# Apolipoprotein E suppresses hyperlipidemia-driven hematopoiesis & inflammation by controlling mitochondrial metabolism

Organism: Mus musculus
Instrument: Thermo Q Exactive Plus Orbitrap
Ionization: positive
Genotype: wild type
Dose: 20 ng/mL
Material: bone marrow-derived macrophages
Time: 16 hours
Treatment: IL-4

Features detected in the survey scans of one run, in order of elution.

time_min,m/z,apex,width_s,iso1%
13.10,516.0631,9.3e4,12,-
13.10,142.0356,9.0e4,20,-
13.10,604.1050,8.8e4,8,-
13.10,261.9766,8.2e4,29,-
13.10,164.0027,7.8e4,19,-
13.10,287.0253,7.7e4,25,-
13.10,749.2800,7.5e4,19,-
13.10,498.2197,6.1e4,7,-
13.12,327.0091,9.4e5,15,-
13.12,142.0311,4.2e5,17,-
13.12,468.0283,2.6e5,13,-
13.12,321.0011,2.4e5,15,-
13.12,227.0167,1.7e5,22,-
13.12,587.0660,1.2e5,12,-
13.12,248.1699,1.1e5,196,-
13.12,494.0809,9.6e4,12,-
13.12,124.9375,9.0e4,22,-
13.12,303.0031,8.3e4,25,-
13.12,164.0154,7.9e4,13,-
13.12,631.1485,6.9e4,8,-
13.12,142.0386,5.6e4,20,-
13.12,362.0190,5.4e4,8,-
13.15,179.9823,1.5e6,22,-
13.15,424.0644,1.2e6,10,6
13.15,201.9642,1.1e6,29,-
13.15,446.0464,5.9e5,13,-
13.15,348.9909,3.1e5,20,-
13.15,143.0236,2.7e5,17,-
13.15,306.0752,2.6e5,8,-
13.15,397.1020,2.4e5,10,-
13.15,265.0435,2.3e5,27,-
13.15,364.0651,2.2e5,13,-
13.15,281.0210,2.1e5,25,-
13.15,342.9831,1.9e5,20,-
13.15,565.0830,1.9e5,10,-
13.15,161.9927,1.9e5,34,-
13.15,220.0036,1.2e5,13,-
13.15,181.9804,1.2e5,17,-
13.15,490.0108,1.1e5,15,-
13.15,609.0479,9.6e4,10,-
13.15,262.0264,8.9e4,25,-
13.15,241.9856,6.5e4,13,-
13.15,83.0628,6.2e4,34,-
13.18,142.0214,4.4e5,13,-
13.18,590.0891,3.6e5,10,-
13.18,310.0085,1.7e5,12,-
13.18,142.0450,1.2e5,13,-
13.18,444.0313,1.2e5,10,-
13.18,203.9623,9.2e4,22,-
13.18,245.9988,8.8e4,24,-
13.18,492.2412,5.7e4,8,-
13.18,612.0700,5.7e4,10,-
13.18,446.1354,5.6e4,24,-
13.21,142.0205,5.4e5,17,-
13.21,141.9631,1.5e5,19,-
13.21,710.0734,1.0e5,10,-
13.21,171.1856,8.9e4,32,-
13.21,217.9381,8.5e4,29,-
13.24,569.0552,5.7e5,13,17
13.24,192.0502,2.9e5,8,-
13.24,591.0379,2.5e5,15,-
13.24,337.1715,1.0e5,13,-
13.24,114.0621,8.9e4,61,-
13.24,173.0784,8.6e4,67,-
13.24,732.0556,7.4e4,12,-
13.24,198.1727,5.4e4,42,-
13.26,472.0005,2.6e5,20,-
13.26,465.9925,1.8e5,20,-
13.26,613.0192,1.0e5,15,-
13.26,487.9747,7.8e4,25,-
13.26,445.2329,6.2e4,56,-
13.26,400.1448,6.2e4,12,-
13.29,450.0184,9.9e5,20,11
13.29,263.0527,1.1e5,10,-
13.29,283.0192,1.0e5,20,-
13.29,273.0368,1.0e5,12,-
13.29,313.0294,8.3e4,14,-
13.29,308.0740,6.6e4,8,-
13.32,142.0219,3.0e5,12,-
13.32,217.1046,2.3e5,133,-
13.32,277.1033,1.9e5,14,-
13.32,204.1474,1.2e5,25,-
13.32,278.0634,1.1e5,24,-
13.32,164.0740,1.0e5,29,-
13.32,114.0704,8.9e4,47,-
13.32,114.0630,8.6e4,25,-
13.32,203.1602,7.7e4,20,-
13.32,510.0269,6.2e4,22,-
13.32,138.9383,6.1e4,102,-
13.35,261.0371,1.9e5,15,-
13.35,203.1424,7.0e4,22,-
13.35,320.2177,5.8e4,15,-
13.38,229.1409,1.6e5,115,-
13.38,243.0265,8.3e4,12,-
13.41,96.9218,3.5e5,41,-
13.41,112.8957,1.5e5,12,-
13.41,493.9826,6.2e4,25,-
13.41,149.0823,5.4e4,56,-
13.43,220.0093,4.2e5,10,-
13.43,223.0746,2.0e5,17,-
13.43,464.2346,1.3e5,12,-
13.43,339.0462,1.1e5,10,-
13.43,225.1322,8.0e4,29,-
13.43,241.9914,7.4e4,7,-
13.43,219.1339,6.8e4,10,-
13.43,235.9831,6.4e4,10,-
13.43,361.0282,6.1e4,7,-
13.46,340.0805,1.7e5,10,-
13.46,303.0474,1.3e5,12,-
13.46,368.0407,1.1e5,12,-
13.46,278.9555,1.0e5,120,-
13.46,122.9455,5.6e4,51,-
13.46,208.1624,5.5e4,52,-
13.49,321.0578,8.1e4,10,-
13.49,343.0395,6.6e4,12,-
13.52,263.0875,7.8e5,12,11
13.52,285.0692,1.6e5,12,22
13.55,326.0609,2.6e5,14,-
13.58,304.0790,1.2e6,14,8
13.60,276.1553,1.1e6,14,13
13.60,186.0162,3.7e5,15,-
13.60,338.0761,2.1e5,14,-
13.60,298.1372,2.1e5,17,-
13.60,258.9801,1.4e5,12,-
13.60,205.1183,9.9e4,14,-
13.60,317.1317,7.1e4,24,-
13.60,207.9982,6.7e4,12,-
13.63,249.0717,1.3e6,12,8
13.63,271.0537,1.4e5,12,-
13.63,293.0355,7.0e4,8,-
13.66,236.9981,8.1e5,14,-
13.66,316.0512,5.4e5,17,18
13.66,252.9721,3.2e5,15,-
13.66,297.0066,3.0e5,15,-
13.66,199.1442,2.7e5,19,-
13.66,275.0249,2.5e5,17,-
13.66,199.9990,1.9e5,24,-
13.66,291.1298,1.5e5,12,-
13.66,297.0564,1.5e5,19,-
13.66,331.0068,1.3e5,20,-
13.66,315.0672,1.2e5,14,-
13.66,298.0968,1.0e5,42,-
13.66,318.9884,8.8e4,15,-
13.66,274.9540,8.3e4,14,-
13.66,378.0168,7.7e4,12,-
13.66,312.9807,7.6e4,10,-
13.66,256.0302,6.5e4,10,-
13.66,289.9805,5.7e4,27,-
13.72,184.0454,1.9e5,47,-
13.74,309.0457,7.4e4,8,-
13.77,399.1441,1.5e6,20,17
13.77,295.1498,6.2e5,22,15
13.77,287.0638,2.6e5,19,-
13.77,310.0401,2.6e5,17,-
13.77,405.0091,1.9e5,15,-
13.77,283.0188,1.8e5,10,-
13.77,326.0847,1.2e5,17,-
13.77,184.1000,1.2e5,17,-
13.77,532.1867,1.1e5,10,-
13.77,398.0689,1.1e5,10,-
13.77,165.0135,9.1e4,73,-
13.77,225.0154,8.9e4,12,-
13.77,324.1833,8.6e4,157,-
13.77,184.0945,8.6e4,15,-
13.77,184.0556,8.3e4,17,-
13.77,420.0642,8.0e4,17,-
13.77,306.0929,7.8e4,8,-
13.77,363.0482,7.3e4,12,-
13.77,444.1027,7.0e4,7,-
13.77,350.1107,6.8e4,27,-
13.77,258.1102,6.7e4,24,-
13.77,226.0728,5.9e4,37,-
13.77,252.1442,5.6e4,20,-
13.77,442.9644,5.6e4,20,-
13.77,259.9850,5.6e4,14,-
13.77,376.1008,5.4e4,24,-
13.80,228.0371,1.3e6,15,5
13.80,288.0582,9.8e5,15,8
13.80,325.0921,8.7e5,14,8
13.80,244.0112,5.2e5,17,-
13.80,347.0741,4.8e5,15,-
13.80,284.0324,4.3e5,12,-
13.80,262.0506,3.8e5,12,-
13.80,357.1224,3.0e5,12,-
13.80,278.0634,2.7e5,14,-
13.80,242.1262,2.3e5,10,-
13.80,426.9911,2.2e5,17,-
13.80,323.0678,2.1e5,17,-
13.80,348.0668,2.0e5,19,-
13.80,282.0413,2.0e5,14,-
13.80,307.0900,1.9e5,19,-
13.80,323.1809,1.8e5,10,-
13.80,261.0368,1.8e5,12,-
13.80,266.0637,1.8e5,12,-
13.80,430.1611,1.7e5,22,28
13.80,398.0818,1.7e5,14,-
13.80,326.0137,1.7e5,14,-
13.80,300.0064,1.5e5,12,-
13.80,364.0440,1.4e5,17,-
13.80,411.1027,1.2e5,10,-
13.80,279.9878,1.2e5,22,-
13.80,98.9838,1.0e5,12,-
13.80,243.0266,9.9e4,14,-
13.80,611.1017,9.6e4,15,-
13.80,446.1351,9.6e4,24,-
13.80,188.0080,9.5e4,12,-
13.80,588.0747,9.2e4,8,-
13.80,266.0110,9.1e4,19,-
13.80,207.0523,8.8e4,14,-
13.80,362.0093,7.9e4,12,-
13.80,342.0620,7.5e4,14,-
13.80,266.0762,7.4e4,14,-
13.80,530.1402,6.4e4,8,-
13.80,501.1980,5.8e4,20,-
13.80,166.0977,5.4e4,19,-
13.83,422.0357,9.2e5,15,10
13.83,389.1210,9.2e5,10,14
13.83,184.0817,8.3e5,17,-
13.83,184.0623,4.1e5,14,-
13.83,309.1654,3.5e5,20,-
13.83,304.0320,2.9e5,15,-
13.83,264.0138,2.8e5,22,-
13.83,297.5880,2.1e5,10,-
13.83,124.9999,2.0e5,15,-
13.83,405.0949,1.5e5,8,-
13.83,369.0559,1.4e5,17,-
13.83,395.1086,8.3e4,15,-
13.83,203.0473,8.0e4,12,-
13.83,206.0427,8.0e4,12,-
13.83,247.0817,7.9e4,12,-
13.83,166.0266,7.5e4,14,-
13.83,206.1651,5.6e4,7,-
13.86,184.0800,5.8e5,17,-
13.86,375.0980,2.7e5,25,-
13.86,612.1265,1.9e5,8,-
13.86,308.5792,1.0e5,10,-
13.86,152.5403,5.5e4,8,-
13.88,183.9791,2.0e5,17,-
13.88,184.0896,1.0e5,10,-
13.88,285.9956,7.4e4,22,-
13.88,447.0795,5.4e4,12,-
13.91,184.1029,1.5e5,15,-
13.91,184.0871,1.3e5,22,-
13.91,243.0741,1.3e5,14,-
13.94,185.2418,1.2e5,9,-
13.97,606.0841,2.6e5,10,-
13.97,457.1608,5.9e4,29,-
14.03,290.1460,2.0e5,14,-
14.03,313.9910,6.5e4,8,-
14.06,292.0092,2.1e5,14,-
14.14,621.1674,1.8e5,14,31
14.17,599.1860,7.9e5,12,26
14.20,466.1123,4.8e5,10,18
14.20,262.1399,2.2e5,14,-
14.20,149.1284,2.0e5,17,-
14.20,488.0944,1.3e5,9,-
14.23,122.9455,6.0e4,41,-
14.28,427.0947,2.0e5,12,-
14.28,794.1168,5.7e4,9,-
14.31,598.0676,3.7e5,10,18
14.31,603.0234,1.3e5,10,-
14.31,500.0226,7.1e4,12,-
14.34,404.0250,2.8e5,19,10
14.34,319.1609,7.0e4,12,-
14.34,426.0071,6.9e4,15,-
14.43,78.9557,1.4e5,83,-
14.43,160.9014,6.9e4,34,-
14.48,133.0906,1.1e5,28,-
14.51,189.1345,1.3e6,17,6
14.51,205.1546,3.3e5,29,-
14.51,243.0740,2.4e5,15,-
14.51,177.0608,1.5e5,22,-
14.51,196.9524,6.5e4,73,-
14.51,237.0695,5.8e4,10,-
14.54,206.0274,4.4e5,64,10
14.54,124.0870,3.6e5,271,-
14.54,425.0441,2.9e5,22,-
14.54,444.0310,2.8e5,17,-
14.54,133.0919,2.3e5,27,-
14.54,124.0239,2.2e5,30,-
14.54,215.0876,1.8e5,23,-
14.54,180.9785,1.5e5,130,-
14.54,506.2777,1.3e5,74,-
14.54,188.0548,7.3e4,77,-
14.54,135.0665,7.1e4,156,-
14.54,428.2861,7.1e4,10,-
14.54,116.0663,6.0e4,22,-
14.54,178.1225,5.7e4,56,-
14.57,206.0774,1.5e6,28,6
14.57,242.6419,1.2e6,10,29
14.57,70.0652,7.7e5,10,-
14.57,484.2764,7.4e5,10,24
14.57,223.0582,1.5e5,30,-
14.57,193.1182,1.0e5,74,-
14.57,260.2086,1.0e5,20,-
14.57,322.1677,9.2e4,79,-
14.57,187.0576,8.8e4,69,-
14.57,627.9483,7.3e4,15,-
14.57,139.0866,6.5e4,22,-
14.57,366.1688,5.6e4,42,-
14.59,545.9592,6.4e5,25,-
14.59,640.0915,5.6e5,17,21
14.59,224.0880,5.1e5,28,-
14.59,589.9918,4.0e5,22,23
14.59,529.9687,3.5e5,7,37
14.59,551.9520,2.8e5,23,35
14.59,508.0171,2.6e5,22,-
14.59,260.1825,2.4e5,18,-
14.59,134.0942,2.1e5,28,-
14.59,631.0184,1.7e5,18,32
14.59,133.0930,1.5e5,22,-
14.59,227.0695,1.4e5,33,-
14.59,662.0601,1.2e5,12,-
14.59,323.0396,8.7e4,23,-
14.59,60.0640,8.2e4,176,-
14.59,262.0504,7.7e4,13,-
14.59,200.9966,7.6e4,25,-
14.59,157.0971,7.4e4,43,-
14.59,282.1786,7.1e4,14,-
14.59,260.0443,7.0e4,27,-
14.59,247.2096,7.0e4,49,-
14.59,239.1489,6.4e4,15,-
14.59,259.0603,6.3e4,24,-
14.59,65.0481,6.2e4,17,-
14.59,201.0263,6.2e4,30,-
14.59,263.0313,5.4e4,12,-
14.62,166.0516,5.4e5,30,-
14.62,589.0086,3.4e5,17,-
14.62,546.9990,3.4e5,18,26
14.62,586.9757,2.7e5,17,17
14.62,551.9680,1.8e5,28,-
14.62,309.1290,1.5e5,17,-
14.62,567.9284,1.3e5,18,-
14.62,252.1442,1.2e5,17,-
14.62,615.1803,1.2e5,12,-
14.62,201.0720,1.1e5,28,-
14.62,338.1739,1.0e5,30,-
14.62,202.0561,1.0e5,33,-
14.62,646.9961,9.1e4,18,-
14.62,307.0622,7.7e4,23,-
14.62,208.0248,7.0e4,30,-
14.62,143.0815,6.0e4,112,-
14.62,204.1230,5.5e4,34,-
14.65,194.1175,5.2e5,154,-
14.65,558.1591,4.9e5,12,23
14.65,261.1943,2.6e5,18,-
14.65,260.1858,2.2e5,17,-
14.65,207.0782,1.4e5,25,-
14.65,272.0914,1.3e5,23,-
14.65,649.0210,1.3e5,22,-
14.65,190.1435,1.3e5,40,-
14.65,196.0040,1.2e5,27,-
14.65,682.1128,1.2e5,18,-
14.65,508.0413,1.1e5,25,-
14.65,214.6468,1.1e5,13,-
14.65,158.0924,1.0e5,30,-
14.65,226.0732,9.8e4,32,-
14.65,189.1502,7.6e4,8,-
14.65,165.1135,7.4e4,198,-
14.65,678.0410,6.2e4,10,-
14.65,370.2079,6.2e4,40,-
14.65,98.9749,5.8e4,29,-
14.65,605.9711,5.7e4,10,-
14.65,146.1176,5.6e4,74,-
14.65,466.2322,5.4e4,15,-
14.68,70.0652,6.7e5,32,-
14.68,179.1284,3.4e5,15,-
14.68,175.1128,2.5e5,27,-
14.68,199.9990,2.0e5,37,-
14.68,175.1267,1.6e5,22,-
14.68,531.9697,1.2e5,23,-
14.68,200.0736,8.3e4,164,-
14.68,102.0743,6.9e4,125,-
14.68,274.2741,6.5e4,62,-
14.68,277.1046,5.8e4,42,-
14.68,156.1132,5.4e4,74,-
14.71,744.0813,9.5e5,10,27
14.71,133.1048,2.6e5,45,-
14.71,567.9391,1.5e5,22,-
14.71,130.0974,1.4e5,23,-
14.71,508.0333,1.0e5,17,-
14.71,213.0746,8.5e4,23,-
14.71,423.1977,7.7e4,18,-
14.71,189.1680,7.5e4,8,-
14.71,186.0429,7.2e4,52,-
14.71,531.9890,6.1e4,20,-
14.71,145.1334,6.0e4,30,-
14.71,133.0392,5.6e4,30,-
14.73,175.1158,5.8e5,25,-
14.73,176.1164,4.8e5,27,-
14.73,197.1007,3.6e5,25,-
14.73,301.1868,2.4e5,40,-
14.73,766.0623,1.1e5,10,-
14.73,546.9619,8.3e4,25,-
14.73,380.1841,7.1e4,12,-
14.73,167.0550,5.9e4,22,-
14.76,170.1288,3.8e5,269,-
14.76,640.0453,1.2e5,7,-
14.76,190.1567,7.6e4,22,-
14.76,226.0855,7.2e4,28,-
